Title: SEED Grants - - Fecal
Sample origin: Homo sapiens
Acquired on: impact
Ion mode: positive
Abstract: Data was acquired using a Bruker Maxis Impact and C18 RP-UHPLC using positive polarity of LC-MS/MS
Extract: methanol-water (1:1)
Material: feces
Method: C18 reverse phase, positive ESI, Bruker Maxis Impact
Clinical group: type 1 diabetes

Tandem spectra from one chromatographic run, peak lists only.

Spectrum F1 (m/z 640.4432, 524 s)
above 40% of base peak: m/z 640.4449
below 10%: m/z 305.1654	317.1800	637.3724	637.4388	637.5184	637.9274	638.3693	638.4366	638.5185

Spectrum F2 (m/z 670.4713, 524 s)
above 40% of base peak: m/z 670.4733
below 10%: m/z 117.0959	175.1374	640.4533	667.4026	667.4549	667.5293	668.4024	668.4538	668.5292

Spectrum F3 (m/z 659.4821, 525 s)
above 40% of base peak: m/z 657.5002
10-40%: m/z 117.0945	175.1398	305.1651	389.2613	447.3058	505.3478	626.4331	656.4643	656.9650

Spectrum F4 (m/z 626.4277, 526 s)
above 40% of base peak: m/z 623.0474	626.4277
below 10%: m/z 541.0212	603.4243	603.9288	623.3649	623.4360	623.5043	624.0484	624.4351

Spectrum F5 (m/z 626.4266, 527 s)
above 40% of base peak: m/z 626.4289
10-40%: m/z 623.0460
below 10%: m/z 541.0228	603.4268	603.9290	604.4266	623.3724	623.4260	624.0504	624.4275

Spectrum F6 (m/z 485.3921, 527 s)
above 40% of base peak: m/z 485.3930
below 10%: m/z 483.3693

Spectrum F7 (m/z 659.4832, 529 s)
above 40% of base peak: m/z 657.5064
10-40%: m/z 117.0942	175.1369	305.1676	389.2638	447.3033	505.3454	621.4348	656.4570	659.4770

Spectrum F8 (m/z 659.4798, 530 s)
above 40% of base peak: m/z 389.2595	657.5059
10-40%: m/z 117.0920	175.1368	305.1642	447.3050	505.3493	563.3888	621.4310	626.4243

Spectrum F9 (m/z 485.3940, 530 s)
above 40% of base peak: m/z 485.3924
below 10%: m/z 322.8714	437.3526	445.3200	483.2933	483.3538

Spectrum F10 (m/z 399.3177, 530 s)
above 40% of base peak: m/z 399.3174
10-40%: m/z 397.3375
below 10%: m/z 105.0368	337.1100	338.1191	397.3013

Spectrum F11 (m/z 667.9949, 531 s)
above 40% of base peak: m/z 117.0954	389.2618	407.2152	447.3023	505.3482	621.4321	664.5035	665.4174	665.5020	666.4072

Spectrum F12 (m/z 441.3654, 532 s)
above 40% of base peak: m/z 441.3691
10-40%: m/z 438.3558
below 10%: m/z 179.0729	287.2462	389.1773	439.3730

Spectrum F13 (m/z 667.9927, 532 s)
above 40% of base peak: m/z 665.4614	665.5106
10-40%: m/z 115.0789	389.2612	407.2119	459.3338	621.4296	664.4588	664.9388	666.4487

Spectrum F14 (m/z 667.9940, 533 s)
above 40% of base peak: m/z 665.4503	665.5023	666.4631
10-40%: m/z 115.0755	117.0931	459.3353	619.4247	621.4459	664.4543	665.4024

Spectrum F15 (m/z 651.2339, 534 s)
above 40% of base peak: m/z 337.1138
10-40%: m/z 338.1159	648.4384	648.9455	649.4437
below 10%: m/z 339.1208

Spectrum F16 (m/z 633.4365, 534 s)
above 40% of base peak: m/z 631.4352	633.4361
10-40%: m/z 630.4251
below 10%: m/z 101.0625	118.9752	158.9696	226.9595	608.0654	622.4239	630.9335

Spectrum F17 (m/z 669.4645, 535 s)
above 40% of base peak: m/z 669.4651
below 10%: m/z 115.0778	459.3372	666.4697	666.5200	666.7654	667.0973	667.4424	667.7662	667.9049

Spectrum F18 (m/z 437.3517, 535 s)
above 40% of base peak: m/z 437.3518
below 10%: m/z 95.0893	135.1199	159.1275	184.8921	287.2453	420.3461	435.2789

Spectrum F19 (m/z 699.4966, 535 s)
above 40% of base peak: m/z 699.4956
below 10%: m/z 226.9585	349.1914	669.4626	669.9736	696.4632	696.7965	696.9709	697.4858	697.9810

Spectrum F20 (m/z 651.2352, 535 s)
above 40% of base peak: m/z 337.1138
10-40%: m/z 338.1174	648.4424	648.9423	649.4521
below 10%: m/z 603.4231

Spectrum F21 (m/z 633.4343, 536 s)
above 40% of base peak: m/z 631.4380	633.4356
10-40%: m/z 630.4280	630.9357
below 10%: m/z 101.0623	158.9695	226.9559	608.7258	630.4735	631.2872

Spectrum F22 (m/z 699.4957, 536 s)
above 40% of base peak: m/z 699.4945
below 10%: m/z 117.0946	184.0799	226.9584	349.1905	401.2382	696.4686	696.9639	697.4819	697.9767

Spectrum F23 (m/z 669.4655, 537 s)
above 40% of base peak: m/z 669.4654
below 10%: m/z 115.0780	143.1092	666.4676	666.5143	666.7664	666.9518	667.0986	667.4422	667.5256

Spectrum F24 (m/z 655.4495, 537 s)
above 40% of base peak: m/z 655.4489
10-40%: m/z 337.1133	338.1163	652.4307	653.4509
below 10%: m/z 305.1649	339.1184	632.4473	652.0865	652.7567

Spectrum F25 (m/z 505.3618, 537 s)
above 40% of base peak: m/z 505.3618
10-40%: m/z 502.3585	503.3672
below 10%: m/z 420.8316	459.3315	463.3643	464.3745	481.3787	502.8674	503.3353

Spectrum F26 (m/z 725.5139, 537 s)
above 40% of base peak: m/z 725.5170
below 10%: m/z 496.3453	593.3389	594.3505	621.3347	622.3473	706.4990	722.4988	723.4061	723.4953

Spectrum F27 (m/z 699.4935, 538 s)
above 40% of base peak: m/z 699.4944
below 10%: m/z 117.0947	226.9582	311.3028	349.1925	389.2620	447.3031	696.9725	697.4802	697.9799

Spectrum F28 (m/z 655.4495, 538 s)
above 40% of base peak: m/z 655.4480
10-40%: m/z 337.1130	338.1158
below 10%: m/z 632.4422	632.9435	652.0881	652.4297	652.7548	652.9415	653.4509

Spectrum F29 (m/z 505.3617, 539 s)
above 40% of base peak: m/z 505.3600
10-40%: m/z 502.3680	502.8564
below 10%: m/z 503.2807	503.3238	503.3711

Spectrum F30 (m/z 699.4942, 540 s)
above 40% of base peak: m/z 699.4947
below 10%: m/z 117.0948	175.1386	389.2584	447.3061	505.3477	621.4399	697.4874

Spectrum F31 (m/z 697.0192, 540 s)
above 40% of base peak: m/z 117.0937	175.1375	389.2578	447.3036	505.3460	563.3873	693.4727	694.4739	695.4792
10-40%: m/z 157.1078

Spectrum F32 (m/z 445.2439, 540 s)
above 40% of base peak: m/z 443.3446
10-40%: m/z 179.0720	315.1091	333.1163	389.1793	445.2408
below 10%: m/z 241.0328	259.0421	343.1734	442.3966

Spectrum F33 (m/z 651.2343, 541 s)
above 40% of base peak: m/z 337.1134
10-40%: m/z 338.1183
below 10%: m/z 632.4496	648.4506	649.4528

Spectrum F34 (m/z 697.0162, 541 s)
above 40% of base peak: m/z 117.0938	175.1376	389.2591	447.3014	505.3481	563.3879	679.4795	693.4699	694.4736	695.4830

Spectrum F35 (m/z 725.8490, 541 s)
above 40% of base peak: m/z 725.8509
below 10%: m/z 467.3257	563.3947	593.3439	621.3372	622.3383	722.4868	723.4078	723.4972	723.9684

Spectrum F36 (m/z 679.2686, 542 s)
above 40% of base peak: m/z 337.1121	365.1446
10-40%: m/z 366.1473	677.4602
below 10%: m/z 338.1159	367.1498	675.4672	675.9682	676.4567	676.9544

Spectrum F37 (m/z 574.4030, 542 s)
above 40% of base peak: m/z 571.4315	574.4013
10-40%: m/z 572.4314
below 10%: m/z 233.0827	261.1143	322.8798	337.1139	340.8822	365.1529	462.8177

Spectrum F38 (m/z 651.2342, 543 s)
above 40% of base peak: m/z 337.1130
10-40%: m/z 338.1162
below 10%: m/z 632.4474	648.4587	648.9552	649.4443

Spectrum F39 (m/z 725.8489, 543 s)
above 40% of base peak: m/z 725.8510
below 10%: m/z 380.2535	467.3134	496.3405	593.3420	621.3398	622.3416	722.4901	723.4078	723.5132

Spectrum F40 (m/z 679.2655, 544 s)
above 40% of base peak: m/z 337.1133	365.1447	677.4632
10-40%: m/z 338.1178	366.1483
below 10%: m/z 365.0732	367.1506	675.9680	676.4641	676.9703

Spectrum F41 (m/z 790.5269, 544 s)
above 40% of base peak: m/z 790.5245
below 10%: m/z 177.1196	226.9559	365.1465	437.2514	445.2516	787.4877	787.5714	788.0546	788.5228

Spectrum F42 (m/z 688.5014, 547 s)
above 40% of base peak: m/z 684.9733	685.4742
10-40%: m/z 685.5371	685.9741	686.4767
below 10%: m/z 115.0762	117.0940	445.2881	684.4765	686.4385

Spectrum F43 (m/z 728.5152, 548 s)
above 40% of base peak: m/z 725.5130	725.8502	726.1840	728.5169
10-40%: m/z 724.9863	726.5161
below 10%: m/z 698.4846	724.4852	725.9894	726.8539

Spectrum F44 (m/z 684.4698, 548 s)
above 40% of base peak: m/z 684.4700
10-40%: m/z 680.9561	681.4590
below 10%: m/z 366.1451	367.1518	661.4700	661.9688	680.4587	681.9623	682.4635

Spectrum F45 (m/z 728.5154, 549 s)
above 40% of base peak: m/z 728.5161
10-40%: m/z 725.5121	725.8495	726.1842	726.5172
below 10%: m/z 447.3031	724.4829	724.9853	725.9942	726.8551

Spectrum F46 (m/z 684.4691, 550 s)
above 40% of base peak: m/z 684.4708
10-40%: m/z 680.9594	681.4614
below 10%: m/z 365.1443	366.1465	367.1548	661.4656	661.9661	681.9609	682.4660

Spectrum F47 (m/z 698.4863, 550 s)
above 40% of base peak: m/z 698.4868
below 10%: m/z 133.0897	158.9658	226.9546	349.1943	695.4824	695.5391	695.5786	696.4695	696.9859

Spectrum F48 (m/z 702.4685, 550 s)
above 40% of base peak: m/z 698.9882	699.4905	699.9930	702.4697
10-40%: m/z 365.1454	700.4995
below 10%: m/z 184.0756	226.9570	349.1901	698.4840

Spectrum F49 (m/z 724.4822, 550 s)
above 40% of base peak: m/z 724.4847
10-40%: m/z 447.3014	505.3465	720.9790	721.4973
below 10%: m/z 117.0941	389.2625	563.3904	621.4340	679.4777

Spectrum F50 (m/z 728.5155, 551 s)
above 40% of base peak: m/z 728.5162
10-40%: m/z 725.5137	725.8502	726.1852
below 10%: m/z 117.0947	447.3057	724.9847	725.9883	726.5193	726.8578

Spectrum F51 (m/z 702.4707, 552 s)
above 40% of base peak: m/z 699.4945	702.4689
10-40%: m/z 226.9582	365.1438	698.9894	699.9961	700.4982
below 10%: m/z 157.1259	651.3490	698.4854

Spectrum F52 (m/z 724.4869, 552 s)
above 40% of base peak: m/z 724.4836
10-40%: m/z 117.0945	175.1390	389.2618	447.3055	505.3463	563.3939	621.4308	721.5018
below 10%: m/z 313.2071

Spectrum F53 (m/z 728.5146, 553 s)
above 40% of base peak: m/z 728.5153
10-40%: m/z 725.5131	725.8500
below 10%: m/z 117.0941	389.2592	724.9843	725.9875	726.1840	726.5183	726.8553

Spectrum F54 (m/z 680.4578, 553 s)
above 40% of base peak: m/z 337.1134	365.1446
10-40%: m/z 366.1478	680.4581
below 10%: m/z 338.1157	367.1496	661.4633	661.9707	677.4677	678.4595

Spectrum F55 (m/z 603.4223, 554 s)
above 40% of base peak: m/z 603.4244
10-40%: m/z 601.4234
below 10%: m/z 337.1096	365.1468	600.4107	600.9233

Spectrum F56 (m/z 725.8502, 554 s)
above 40% of base peak: m/z 725.8494
below 10%: m/z 117.0933	337.1136	389.2586	447.3030	505.3455	563.3868	621.4333	679.4736	723.4062

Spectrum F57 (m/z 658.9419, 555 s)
above 40% of base peak: m/z 658.9448
10-40%: m/z 655.4663
below 10%: m/z 337.1085	626.4399	626.9385	655.9579	656.4174	656.4706	657.3474	657.4014

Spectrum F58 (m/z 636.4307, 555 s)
above 40% of base peak: m/z 636.4302
10-40%: m/z 158.9672	226.9578	633.4522
below 10%: m/z 90.9793	337.1172	362.8630	603.4354	633.9395	634.4465

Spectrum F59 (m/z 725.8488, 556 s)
above 40% of base peak: m/z 725.8486
below 10%: m/z 117.0926	175.1368	337.1114	389.2610	447.3031	505.3441	563.3871	679.4786	723.4106

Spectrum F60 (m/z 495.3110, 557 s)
above 40% of base peak: m/z 495.3110
10-40%: m/z 90.9775	226.9578
below 10%: m/z 158.9682	242.8553	400.8592	402.8604	493.0017	493.3419	493.6707

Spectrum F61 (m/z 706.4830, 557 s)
above 40% of base peak: m/z 365.1444	706.4863
10-40%: m/z 702.9746
below 10%: m/z 158.9692	226.9590	366.1501	703.4849	703.5487	704.4834	704.5458

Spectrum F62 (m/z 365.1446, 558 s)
above 40% of base peak: m/z 365.1441
10-40%: m/z 90.9787	158.9677
below 10%: m/z 161.0220	163.0789	226.9545	243.1037	300.8918

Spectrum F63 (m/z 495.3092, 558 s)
above 40% of base peak: m/z 495.3125
10-40%: m/z 158.9677	226.9569
below 10%: m/z 90.9786	184.8932	400.8539	493.3378

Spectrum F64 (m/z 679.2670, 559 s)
above 40% of base peak: m/z 337.1116	365.1445
10-40%: m/z 366.1493
below 10%: m/z 338.1156	367.1485	676.4548	677.4805

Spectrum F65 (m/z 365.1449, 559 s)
above 40% of base peak: m/z 365.1455
10-40%: m/z 90.9787	158.9681
below 10%: m/z 105.0355	184.8960	226.9596	243.1033	300.8977

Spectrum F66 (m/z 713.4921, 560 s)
above 40% of base peak: m/z 713.4919
below 10%: m/z 115.0772	389.2614	447.3004	690.4885	690.9913	709.9785	710.4808	710.9804	711.5028

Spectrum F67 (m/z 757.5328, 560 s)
above 40% of base peak: m/z 757.5374
below 10%: m/z 445.2401	447.2968	727.5037	728.0073	728.5172	754.0120	754.5088	755.5222	755.5847

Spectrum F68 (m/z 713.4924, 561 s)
above 40% of base peak: m/z 713.4914
below 10%: m/z 409.2751	447.3030	505.3468	690.4860	690.9910	691.4927	709.9820	710.4850	711.4854

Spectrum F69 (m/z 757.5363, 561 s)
above 40% of base peak: m/z 757.5370
below 10%: m/z 117.0940	175.1376	389.2583	505.3473	563.3874	754.0099	754.5110	755.5689

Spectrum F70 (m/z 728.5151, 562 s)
above 40% of base peak: m/z 725.5151	725.8495	726.1837
10-40%: m/z 726.5171	726.8539	728.5135
below 10%: m/z 725.7427

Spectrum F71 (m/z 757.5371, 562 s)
above 40% of base peak: m/z 757.5375
below 10%: m/z 117.0933	389.2596	447.3047	505.3446	563.3888	621.4309

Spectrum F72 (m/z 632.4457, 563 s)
above 40% of base peak: m/z 632.4456
10-40%: m/z 226.9560
below 10%: m/z 157.1238	158.9698	337.1154	629.4326	629.5121	630.4295	630.4995	630.9420

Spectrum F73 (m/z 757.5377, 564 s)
above 40% of base peak: m/z 757.5374
below 10%: m/z 389.2603	447.3047	505.3454	563.3866	621.4327

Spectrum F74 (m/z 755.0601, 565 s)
above 40% of base peak: m/z 117.0944	175.1364	186.1305	389.2615	447.3026	505.3457	563.3898	621.4331	679.4746	753.5077

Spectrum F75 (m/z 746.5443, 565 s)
above 40% of base peak: m/z 725.5144	725.8483	726.1842
10-40%: m/z 389.2607	447.3029	505.3448	563.3872	621.4362	713.4870	726.5206

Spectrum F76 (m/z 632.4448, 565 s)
above 40% of base peak: m/z 632.4459
10-40%: m/z 226.9576	629.5084
below 10%: m/z 90.9786	158.9690	362.9369	629.4440	630.4335	630.5153	630.9316

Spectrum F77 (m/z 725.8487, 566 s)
above 40% of base peak: m/z 725.8495
below 10%: m/z 157.1075	380.2566	409.2769	438.3000	447.3058	467.3217	496.3450	525.3601	679.4740

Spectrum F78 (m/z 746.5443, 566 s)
above 40% of base peak: m/z 725.5143	725.8500	726.1836
10-40%: m/z 117.0939	447.2998	505.3461	563.3890	726.5197	743.0114	743.5143

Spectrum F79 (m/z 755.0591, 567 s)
above 40% of base peak: m/z 117.0929	175.1386	233.1795	389.2605	447.3022	505.3469	563.3889	621.4337	679.4703	737.5166

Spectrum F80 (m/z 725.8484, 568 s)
above 40% of base peak: m/z 725.8495
below 10%: m/z 117.0938	380.2572	409.2781	438.2995	447.3037	467.3200	496.3395	525.3637	621.4307

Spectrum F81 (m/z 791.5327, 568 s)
above 40% of base peak: m/z 757.5374	758.0379	758.5406
10-40%: m/z 756.5289	757.0314	759.0449
below 10%: m/z 759.5504	788.5769	789.5562	789.5814

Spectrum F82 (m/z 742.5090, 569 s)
above 40% of base peak: m/z 742.5139
10-40%: m/z 725.5181
below 10%: m/z 115.0793	389.2594	447.3008	505.3510	563.3909	621.4292	725.8522	739.5777

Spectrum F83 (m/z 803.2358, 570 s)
above 40% of base peak: m/z 803.2406
below 10%: m/z 438.2992	467.3183	496.3434	525.3686	756.5298	757.0247	757.5290	799.5958	801.5474

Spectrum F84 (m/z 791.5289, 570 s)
above 40% of base peak: m/z 757.5366	758.0381	758.5391
10-40%: m/z 756.5298	757.0278	759.0381	787.5627	788.0599
below 10%: m/z 788.5666	789.5886

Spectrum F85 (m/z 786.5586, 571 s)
above 40% of base peak: m/z 786.5585
below 10%: m/z 756.5294	757.0345	757.5374	758.0349	783.5708	783.6078	783.8881	784.2212	784.5546

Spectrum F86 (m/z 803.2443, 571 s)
above 40% of base peak: m/z 803.2405
below 10%: m/z 380.2580	447.3059	467.3226	742.5130	743.0143	757.0375	800.6183	801.5521	801.6346

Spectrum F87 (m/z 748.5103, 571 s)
above 40% of base peak: m/z 725.5156	725.8492	726.1843
10-40%: m/z 726.5194	726.8517
below 10%: m/z 679.4754	727.1801	744.8536	745.1953	745.5232

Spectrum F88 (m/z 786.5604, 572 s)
above 40% of base peak: m/z 786.5586
below 10%: m/z 365.1440	563.3876	757.0283	757.5420	758.0386	783.5620	783.6001	783.8904	784.5533

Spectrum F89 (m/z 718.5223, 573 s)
above 40% of base peak: m/z 380.2514	389.2579	409.2760	438.3002	447.2995	467.3181	467.8260	496.3428	525.3608
10-40%: m/z 505.3471

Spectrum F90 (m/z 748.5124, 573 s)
above 40% of base peak: m/z 725.5159	725.8513	726.1859
10-40%: m/z 726.5201	726.8527	745.5264
below 10%: m/z 727.1842	744.8584	745.1950	746.4730

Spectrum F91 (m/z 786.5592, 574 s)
above 40% of base peak: m/z 786.5593
below 10%: m/z 117.0939	175.1385	389.2629	447.3023	505.3478	621.4373	679.4755	783.5575

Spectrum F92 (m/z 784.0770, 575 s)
above 40% of base peak: m/z 117.0934	175.1380	186.1285	365.1440	389.2641	447.3041	505.3458	563.3864	621.4349	679.4750

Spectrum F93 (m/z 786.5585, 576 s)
above 40% of base peak: m/z 786.5592
below 10%: m/z 389.2612	447.3038	505.3456	563.3890	679.4763

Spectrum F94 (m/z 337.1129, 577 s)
above 40% of base peak: m/z 337.1121
10-40%: m/z 335.1905

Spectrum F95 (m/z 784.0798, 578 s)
above 40% of base peak: m/z 117.0942	175.1369	186.1283	389.2621	447.3018	505.3434	563.3877	621.4319	679.4691	737.5165

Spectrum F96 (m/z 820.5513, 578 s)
above 40% of base peak: m/z 786.5577	787.0601	787.5619
10-40%: m/z 788.0617
below 10%: m/z 785.5530	786.0511	786.4326	788.5638	802.9066	803.2393

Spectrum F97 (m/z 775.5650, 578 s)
above 40% of base peak: m/z 772.0383	772.5352
10-40%: m/z 117.0949	186.1296	389.2602	447.3024	505.3459	563.3888	621.4346	771.5337

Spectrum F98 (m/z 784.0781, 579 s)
above 40% of base peak: m/z 117.0934	175.1368	186.1286	389.2601	447.3021	505.3441	563.3895	621.4308	679.4716	737.5197

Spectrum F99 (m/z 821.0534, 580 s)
above 40% of base peak: m/z 786.5577	787.0604
10-40%: m/z 785.5515	787.5612	788.0618
below 10%: m/z 786.0502	788.5621	802.9089	803.2443	803.5720

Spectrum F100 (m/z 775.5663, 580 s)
above 40% of base peak: m/z 772.0363	772.5363
10-40%: m/z 447.3010	505.3464	563.3869	771.5305	773.0364	773.5412
below 10%: m/z 117.0933	389.2583
